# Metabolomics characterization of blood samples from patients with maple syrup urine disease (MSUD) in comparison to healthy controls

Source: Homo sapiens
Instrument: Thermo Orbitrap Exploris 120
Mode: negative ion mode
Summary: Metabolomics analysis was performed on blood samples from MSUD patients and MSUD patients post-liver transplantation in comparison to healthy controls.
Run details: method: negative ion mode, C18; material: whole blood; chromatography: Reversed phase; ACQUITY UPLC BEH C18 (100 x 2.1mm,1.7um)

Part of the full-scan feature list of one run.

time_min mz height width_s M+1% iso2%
0.01 190.9279 6.8e7 1 3 1
0.01 336.8586 2.4e7 1 - -
0.01 316.8009 6.8e6 1 9 63
0.01 123.9455 5.7e6 1 - -
0.01 132.8669 5.6e6 1 - -
0.01 328.8266 4.7e6 1 - -
0.01 188.9325 4.4e6 1 - -
0.01 197.8892 4.3e6 1 - -
0.02 146.9378 2.3e7 1 3 -
0.02 308.8637 2.1e7 1 7 -
0.02 326.8298 1.4e7 1 - -
0.02 298.8349 1.1e7 1 - -
0.03 160.8412 2.5e7 2 3 96
0.03 164.8353 7.9e6 2 3 11
0.06 205.8392 1.2e7 23 - -
0.06 207.8362 1.2e7 23 - -
0.06 209.8333 4.0e6 22 - -
0.06 116.9275 4.0e7 2 - -
0.07 195.8104 2.8e7 22 3 1
0.07 197.8074 3.7e7 22 3 48
0.07 201.8015 4.0e6 22 - -
0.10 117.9276 6.8e6 3 - -
0.10 115.9197 4.9e6 8 - -
0.11 116.9274 5.9e7 3 - -
0.11 117.9276 6.9e6 4 9 1
0.11 91.0025 4.2e7 3 - -
0.15 148.9489 5.6e6 9 - -
0.15 158.9777 1.0e7 10 - -
0.16 91.0025 3.7e7 2 - -
0.19 89.0233 1.6e7 3 - -
0.23 91.0026 4.0e7 9 - -
0.23 158.9777 8.7e6 2 - -
0.25 89.0233 1.6e7 4 - -
0.25 158.9777 8.2e6 3 - -
0.28 96.9590 6.7e6 18 - -
0.35 89.0233 1.6e7 3 - -
0.35 96.9590 6.6e6 5 - -
0.37 91.0026 3.8e7 3 - -
0.37 89.0234 1.5e7 1 - -
0.39 91.0026 3.7e7 3 - -
0.39 138.9200 4.2e6 3 11 72
0.40 148.9489 1.4e7 3 2 44
0.40 262.9300 7.0e6 2 26 56
0.40 159.9784 4.5e6 3 15 4
0.40 158.9778 3.7e7 3 2 15
0.40 272.9589 1.1e7 2 26 26
0.41 226.9657 1.5e7 2 11 15
0.41 294.9532 9.0e6 2 17 11
0.41 130.9827 4.6e6 2 14 16
0.42 362.9407 8.4e6 2 18 13
0.42 112.9846 9.6e7 2 2 1
0.42 248.9604 1.8e7 2 4 -
0.42 316.9477 1.3e7 1 6 -
0.42 180.9724 1.1e7 2 4 -
0.42 332.9218 6.5e6 1 - -
0.42 264.9344 5.7e6 2 - -
0.42 384.9351 5.7e6 2 - -
0.42 213.0853 4.7e6 3 8 -
0.43 254.9264 1.1e7 2 - -
0.43 322.9137 5.7e6 1 - -
0.43 270.9004 5.6e6 2 - -
0.43 338.8875 5.0e6 1 - -
0.43 259.0224 4.3e6 2 - -
0.43 164.9564 3.1e7 2 1 1
0.43 128.9586 9.8e6 3 - -
0.43 232.9442 7.9e6 2 - -
0.44 96.9686 1.0e8 2 - -
0.44 92.9270 2.6e7 1 - -
0.44 244.8975 4.6e6 2 - -
0.44 180.9304 4.2e6 2 - -
0.45 102.9558 4.1e7 2 - -
0.45 104.9529 1.4e7 2 - -
0.45 108.9010 2.0e7 2 - -
0.45 172.0221 1.0e7 1 - -
0.45 118.9298 7.9e6 2 - -
0.45 161.9932 5.1e6 2 - -
0.45 225.0613 4.2e6 1 - -
0.46 92.9270 8.7e7 8 - -
0.46 94.9240 5.9e7 7 - -
0.46 154.0614 5.8e7 2 7 -
0.46 104.0343 1.8e7 2 - -
0.46 110.8979 1.3e7 8 - -
0.46 173.1037 6.7e6 3 9 -
0.46 124.0064 4.4e6 3 - -
0.46 150.8858 3.9e6 8 - -
0.47 96.9685 1.3e8 2 - -
0.47 132.0293 4.5e7 3 5 -
0.47 131.0453 3.9e7 3 5 -
0.47 145.0610 3.7e7 3 6 -
0.47 118.0500 1.5e7 3 5 -
0.47 218.0351 1.5e7 3 5 31
0.47 161.0560 6.7e6 2 - -
0.47 214.0482 4.0e6 10 - -
0.47 88.0393 3.9e6 10 - -
0.48 168.0424 2.3e7 9 5 -
0.48 195.0505 2.3e7 2 8 -
0.48 80.9738 2.2e7 9 - -
0.48 215.0324 2.0e7 3 8 34
0.48 134.8937 1.7e7 2 - -
0.48 217.0480 1.1e7 2 - -
0.48 102.0550 1.0e7 2 - -
0.48 160.8412 9.0e6 2 - -
0.48 82.9708 8.9e6 10 - -
0.48 162.8383 8.8e6 2 - -
0.48 204.0040 6.7e6 2 - -
0.48 147.0484 6.6e6 2 15 -
0.48 242.0797 6.5e6 2 9 -
0.48 136.8907 5.5e6 2 - -
0.48 280.0356 5.4e6 3 - -
0.48 170.8325 5.0e6 2 - -
0.48 197.8074 4.9e6 3 - -
0.48 195.8103 4.0e6 2 - -
0.48 174.0877 3.5e7 2 6 -
0.48 131.0817 3.2e7 3 7 -
0.48 245.0432 1.8e7 3 8 29
0.48 289.0330 9.8e6 11 - -
0.48 210.0646 7.0e6 2 - -
0.48 377.0853 6.0e6 3 16 29
0.49 308.0987 1.5e7 2 11 -
0.49 606.0736 1.4e7 2 20 5
0.49 175.0717 7.2e6 2 - -
0.50 256.0593 2.5e7 3 9 32
0.50 91.0026 2.0e7 4 - -
0.50 185.0216 7.4e6 2 - -
0.52 323.0284 2.7e7 2 10 4
0.52 362.0506 8.5e6 2 11 -
0.52 346.0556 5.0e6 2 - -
0.53 279.0389 7.9e7 5 11 34
0.53 267.0735 3.2e7 3 12 -
0.53 243.0621 1.7e7 5 10 -
0.53 102.9558 8.5e6 5 - -
0.53 303.0500 6.7e6 3 10 32
0.54 135.0303 5.1e7 6 - -
0.54 111.0190 7.9e6 7 - -
0.54 171.0072 6.3e6 6 - -
0.54 96.9211 6.1e6 4 - -
0.55 151.0253 5.0e7 5 5 -
0.55 115.0026 6.2e6 3 - -
0.56 154.9274 3.8e7 11 - -
0.56 156.9245 1.2e7 10 - -
0.56 170.9015 7.6e6 11 - -
0.56 274.8871 5.1e6 6 - -
0.56 212.8865 4.5e6 9 - -
0.56 140.0109 4.5e6 10 - -
0.56 128.0343 2.4e7 5 7 -
0.56 232.9021 4.1e6 7 - -
0.57 89.0233 2.5e8 2 - -
0.57 78.9580 4.3e7 11 - -
0.57 132.9454 1.4e7 9 - -
0.57 336.8873 3.9e6 5 - -
0.58 96.9685 1.5e8 9 0 -
0.58 133.0133 1.1e8 5 5 1
0.58 216.9280 1.5e7 6 - -
0.58 134.8937 1.0e7 4 - -
0.58 176.9352 6.2e6 5 - -
0.58 328.0583 4.8e6 6 - -
0.58 134.9424 4.8e6 7 - -
0.58 87.0077 4.2e6 6 - -
0.59 174.0401 3.7e7 5 7 -
0.59 306.0764 2.7e7 3 12 4
0.59 194.9459 1.4e7 5 - -
0.59 115.0026 6.6e6 3 6 -
0.59 320.0621 4.1e6 4 17 -
0.60 89.0234 6.1e8 3 - -
0.60 275.0174 5.6e6 11 - -
0.60 125.0001 1.3e7 4 3 39
0.60 187.0006 8.9e6 12 5 -
0.60 565.0467 4.8e6 11 - -
0.60 91.0275 4.6e6 10 - -
0.61 606.0735 1.7e7 11 21 6
0.61 96.9590 1.3e7 36 - -
0.62 89.0234 5.9e8 6 - -
0.63 197.8074 9.4e6 6 5 47
0.63 195.8103 7.2e6 6 - -
0.63 162.8382 6.8e6 10 - -
0.63 160.8412 6.5e6 10 - -
0.66 89.0251 1.3e7 2 - -
0.67 208.9828 4.6e6 16 - -
0.68 116.9275 5.3e6 7 - -
0.68 91.0026 3.2e7 13 - -
0.70 78.9579 1.5e7 3 - -
0.70 116.9275 5.3e6 78 - -
0.72 89.0200 5.3e6 4 - -
0.72 125.0001 5.1e6 8 - -
0.73 579.0261 7.8e6 14 18 6
0.74 346.0554 7.2e6 3 11 -
0.75 89.0233 7.3e8 4 0 1
0.75 362.0505 1.9e7 4 11 3
0.76 90.0266 2.5e7 13 2 -
0.76 174.0401 2.5e7 4 7 -
0.76 187.0413 1.4e7 13 7 -
0.76 201.0375 1.1e7 10 6 -
0.76 306.0764 3.5e7 5 12 4
0.76 78.9579 1.2e7 9 - -
0.77 146.9821 1.4e7 18 5 35
0.77 328.0582 6.4e6 5 13 5
0.79 89.0234 7.1e8 5 - -
0.83 540.0529 5.0e6 7 16 5
0.84 135.0303 6.6e7 7 - -
0.84 91.0026 3.4e7 8 - -
